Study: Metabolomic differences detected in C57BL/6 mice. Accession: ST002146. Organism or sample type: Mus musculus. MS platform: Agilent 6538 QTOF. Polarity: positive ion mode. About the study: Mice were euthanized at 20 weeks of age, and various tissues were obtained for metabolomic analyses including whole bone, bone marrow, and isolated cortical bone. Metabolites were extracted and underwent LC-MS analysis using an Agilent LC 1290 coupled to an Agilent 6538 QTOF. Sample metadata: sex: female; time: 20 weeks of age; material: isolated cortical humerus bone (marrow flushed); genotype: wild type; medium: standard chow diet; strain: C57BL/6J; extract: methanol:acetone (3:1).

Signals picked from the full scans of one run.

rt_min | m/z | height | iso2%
5.29 | 194.112 | 2.4e4 | -
5.32 | 788.534 | 1.2e4 | -
5.34 | 458.228 | 1.0e4 | -
5.36 | 450.237 | 3.8e4 | -
5.36 | 877.486 | 1.3e4 | 20
5.36 | 790.547 | 1.0e4 | 32
5.45 | 158.114 | 2.9e4 | -
5.45 | 207.010 | 1.6e4 | 10
5.48 | 191.038 | 5.5e4 | -
5.50 | 144.099 | 6.2e4 | -
5.50 | 130.048 | 2.3e4 | -
5.52 | 177.019 | 8.7e3 | -
5.57 | 466.326 | 5.5e4 | 5
5.57 | 464.308 | 2.1e4 | -
5.57 | 488.306 | 1.4e4 | -
5.59 | 156.039 | 3.2e4 | -
5.61 | 118.082 | 6.1e5 | 1
5.61 | 438.289 | 1.1e5 | 4
5.61 | 140.066 | 6.3e4 | -
5.61 | 472.247 | 4.1e4 | -
5.61 | 257.141 | 3.0e4 | -
5.61 | 460.270 | 2.1e4 | -
5.61 | 921.509 | 1.2e4 | -
5.61 | 548.272 | 8.3e3 | 25
5.63 | 502.284 | 3.9e4 | -
5.63 | 526.282 | 3.8e4 | -
5.63 | 472.255 | 3.4e4 | -
5.63 | 524.265 | 1.0e4 | -
5.68 | 480.300 | 2.4e4 | -
5.70 | 478.282 | 1.8e4 | -
5.73 | 482.314 | 1.3e5 | 4
5.73 | 504.297 | 3.3e4 | -
5.75 | 454.283 | 4.4e4 | 5
5.75 | 476.269 | 1.2e4 | -
5.77 | 909.534 | 1.6e4 | 27
5.77 | 627.526 | 1.5e4 | 17
5.84 | 494.264 | 3.4e4 | -
5.84 | 471.122 | 1.1e4 | -
5.88 | 468.341 | 1.2e4 | -
5.88 | 878.557 | 8.7e3 | -
5.91 | 451.160 | 7.2e4 | -
5.91 | 473.140 | 7.0e4 | 4
5.91 | 495.123 | 2.4e4 | -
5.91 | 452.158 | 1.5e4 | -
5.91 | 440.308 | 1.4e4 | 7
5.98 | 856.574 | 1.4e4 | 42
6.00 | 834.589 | 6.3e4 | 30
6.00 | 832.571 | 4.0e4 | -
6.00 | 830.555 | 3.2e4 | -
6.02 | 806.556 | 2.1e5 | -
6.02 | 810.591 | 1.3e5 | 26
6.02 | 828.542 | 4.0e4 | -
6.02 | 818.591 | 1.3e4 | -
6.02 | 816.573 | 9.2e3 | -
6.02 | 820.602 | 8.4e3 | -
6.04 | 782.559 | 2.4e5 | -
6.04 | 804.542 | 4.9e4 | -
6.04 | 796.611 | 3.0e4 | -
6.04 | 794.591 | 3.0e4 | -
6.04 | 792.582 | 2.7e4 | -
6.07 | 768.583 | 8.2e4 | -
6.07 | 516.277 | 4.4e4 | -
6.07 | 791.564 | 1.1e4 | -
6.09 | 786.592 | 2.8e5 | -
6.09 | 788.602 | 1.3e5 | -
6.09 | 784.574 | 1.1e5 | -
6.09 | 506.353 | 1.3e4 | -
6.09 | 866.526 | 8.3e3 | 70
6.11 | 772.609 | 6.0e4 | -
6.11 | 771.594 | 1.9e4 | -
6.11 | 504.336 | 8.7e3 | -
6.13 | 760.572 | 7.4e5 | 30
6.13 | 758.560 | 4.7e5 | -
6.13 | 780.546 | 8.1e4 | -
6.13 | 840.511 | 1.1e4 | -
6.13 | 762.703 | 8.9e3 | -
6.16 | 746.596 | 2.5e5 | -
6.16 | 744.582 | 1.7e5 | -
6.16 | 732.542 | 9.4e4 | -
6.16 | 766.560 | 2.7e4 | -
6.16 | 754.523 | 1.8e4 | -
6.16 | 816.563 | 1.4e4 | -
6.16 | 730.529 | 1.0e4 | -
6.18 | 734.557 | 1.3e6 | 10
6.18 | 756.540 | 2.5e5 | -
6.18 | 478.320 | 5.4e4 | 6
6.18 | 749.611 | 3.3e4 | -
6.18 | 718.565 | 3.2e4 | -
6.18 | 814.497 | 1.7e4 | -
6.18 | 395.215 | 1.3e4 | -
6.18 | 841.516 | 1.1e4 | 34
6.20 | 720.580 | 5.0e5 | 11
6.20 | 706.524 | 1.2e5 | -
6.20 | 742.562 | 7.8e4 | -
6.20 | 774.553 | 1.5e4 | -
6.20 | 378.769 | 1.3e4 | -
6.20 | 757.037 | 8.3e3 | -
6.22 | 692.552 | 3.1e4 | 10
6.22 | 728.509 | 2.5e4 | -
6.22 | 464.345 | 1.0e4 | -
6.25 | 174.143 | 9.2e3 | -
6.29 | 538.794 | 2.2e4 | -
6.29 | 111.940 | 1.0e4 | -
6.32 | 538.285 | 3.3e4 | -
6.32 | 526.306 | 1.0e4 | -
6.32 | 790.547 | 9.4e3 | -
6.32 | 427.292 | 8.9e3 | -
6.34 | 853.574 | 1.0e4 | 46
6.38 | 102.951 | 8.9e3 | -
6.45 | 100.953 | 4.9e4 | -
6.52 | 560.300 | 3.0e4 | -
6.52 | 133.928 | 1.8e4 | -
6.52 | 186.100 | 9.9e3 | -
6.52 | 230.092 | 9.6e3 | -
6.54 | 124.963 | 2.5e4 | -
6.57 | 813.673 | 2.9e5 | -
6.57 | 815.688 | 1.2e5 | 12
6.57 | 833.645 | 4.5e4 | -
6.57 | 418.324 | 4.1e4 | -
6.57 | 435.302 | 3.5e4 | -
6.57 | 837.666 | 3.0e4 | 21
6.57 | 436.304 | 1.9e4 | -
6.57 | 434.801 | 1.8e4 | -
6.57 | 399.339 | 1.5e4 | -
6.59 | 811.661 | 2.4e5 | -
6.59 | 835.654 | 6.9e4 | -
6.59 | 434.294 | 3.5e4 | -
6.59 | 417.315 | 2.8e4 | -
6.59 | 398.332 | 2.6e4 | -
6.59 | 433.294 | 1.8e4 | -
6.59 | 801.674 | 1.6e4 | 14
6.59 | 398.839 | 1.4e4 | -
6.59 | 425.303 | 9.4e3 | -
6.59 | 823.654 | 8.3e3 | -
6.61 | 787.655 | 8.1e4 | 16
6.61 | 809.641 | 2.8e4 | -
6.61 | 785.646 | 1.4e4 | -
6.61 | 385.328 | 1.3e4 | -
6.61 | 111.940 | 9.4e3 | -
6.63 | 705.582 | 7.7e4 | -
6.63 | 760.630 | 1.9e4 | -
6.66 | 126.961 | 1.4e4 | -
6.66 | 781.606 | 9.1e3 | -
6.68 | 731.601 | 1.0e5 | 13
6.68 | 753.577 | 2.7e4 | 13
6.68 | 357.294 | 1.2e4 | -
6.68 | 394.261 | 8.6e3 | -
6.70 | 703.569 | 7.6e5 | 12
6.70 | 725.546 | 1.9e5 | -
6.70 | 343.281 | 7.1e4 | -
6.70 | 184.070 | 5.7e4 | -
6.70 | 363.268 | 4.0e4 | -
6.70 | 380.246 | 3.7e4 | -
6.70 | 264.262 | 2.8e4 | -
6.70 | 383.780 | 2.8e4 | -
6.70 | 400.758 | 1.9e4 | -
6.70 | 354.263 | 1.7e4 | -
6.70 | 701.551 | 1.3e4 | -
6.70 | 714.552 | 1.1e4 | -
6.70 | 502.494 | 1.1e4 | -
6.72 | 371.259 | 1.1e5 | -
6.72 | 370.241 | 2.7e4 | -
6.72 | 582.319 | 2.0e4 | -
6.72 | 381.243 | 1.6e4 | -
6.72 | 689.554 | 1.3e4 | -
6.72 | 362.255 | 1.1e4 | -
6.72 | 722.542 | 1.0e4 | -
6.77 | 719.563 | 1.6e4 | -
6.84 | 569.334 | 9.7e3 | -
6.86 | 131.927 | 2.3e4 | -
6.88 | 480.338 | 1.3e4 | -
6.88 | 135.923 | 1.1e4 | -
6.91 | 568.330 | 2.9e4 | -
6.91 | 303.643 | 9.6e3 | -
6.93 | 604.326 | 1.6e4 | -
6.95 | 524.361 | 1.8e5 | 6
6.95 | 281.658 | 6.7e4 | -
6.95 | 546.344 | 4.6e4 | -
6.95 | 544.330 | 1.4e4 | -
6.95 | 608.317 | 9.7e3 | -
6.97 | 522.348 | 3.2e4 | -
6.97 | 280.649 | 1.3e4 | -
7.02 | 496.331 | 2.8e5 | 5
7.02 | 104.104 | 1.9e5 | -
7.02 | 518.318 | 6.0e4 | -
7.02 | 520.331 | 2.5e4 | -
7.02 | 580.281 | 1.8e4 | -
7.02 | 111.513 | 1.7e4 | -
7.04 | 267.642 | 1.1e5 | -
7.04 | 148.529 | 2.4e4 | -
7.04 | 111.510 | 2.0e4 | -
7.04 | 309.618 | 1.2e4 | -
7.04 | 312.021 | 1.1e4 | -
7.09 | 510.383 | 4.4e4 | 6
7.09 | 274.669 | 3.0e4 | -
7.09 | 532.363 | 8.6e3 | -
7.11 | 508.366 | 5.7e4 | -
7.11 | 273.661 | 3.7e4 | -
7.11 | 530.351 | 1.0e4 | -
7.13 | 260.650 | 5.5e4 | -
